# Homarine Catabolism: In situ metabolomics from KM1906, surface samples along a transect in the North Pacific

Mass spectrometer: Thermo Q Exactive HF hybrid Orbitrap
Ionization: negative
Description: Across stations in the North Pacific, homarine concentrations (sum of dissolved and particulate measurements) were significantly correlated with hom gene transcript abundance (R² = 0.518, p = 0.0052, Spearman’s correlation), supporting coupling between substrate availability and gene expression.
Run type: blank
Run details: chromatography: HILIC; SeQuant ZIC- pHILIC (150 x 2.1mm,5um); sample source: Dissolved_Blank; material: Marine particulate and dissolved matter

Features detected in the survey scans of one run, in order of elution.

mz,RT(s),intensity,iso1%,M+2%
212.132,1168,1.4e5,-,-
78.966,1168,4.8e4,-,-
129.030,1169,6.4e4,-,-
191.057,1169,6.4e4,-,-
146.097,1169,8.5e4,-,-
123.985,1169,4.2e4,-,-
110.035,1170,3.2e5,-,-
81.045,1170,3.2e5,-,-
95.024,1170,3.1e5,-,-
86.024,1170,2.9e5,-,-
121.040,1170,2.8e5,-,-
108.019,1170,2.7e5,-,-
65.997,1170,2.5e5,-,-
124.051,1170,2.4e5,-,-
162.067,1170,2.3e5,-,-
93.008,1170,2.2e5,-,-
99.019,1170,2.0e5,-,-
69.008,1170,1.4e5,-,-
76.987,1170,1.4e5,-,-
172.062,1170,1.2e5,-,-
202.073,1170,1.1e5,-,-
84.019,1170,1.1e5,-,-
138.030,1170,1.1e5,-,-
96.008,1170,1.0e5,-,-
198.078,1170,9.7e4,-,-
173.083,1170,9.6e4,-,-
123.019,1170,9.2e4,-,-
160.062,1170,8.8e4,-,-
139.051,1170,8.8e4,-,-
127.050,1170,8.7e4,-,-
102.055,1170,7.6e4,-,-
72.008,1170,6.7e4,-,-
100.039,1170,6.1e4,-,-
174.067,1170,5.4e4,-,-
124.031,1170,4.7e4,-,-
171.067,1171,2.5e5,-,-
133.040,1171,1.0e5,-,-
146.072,1171,7.9e4,-,-
105.045,1172,3.4e5,-,-
130.040,1172,2.8e5,-,-
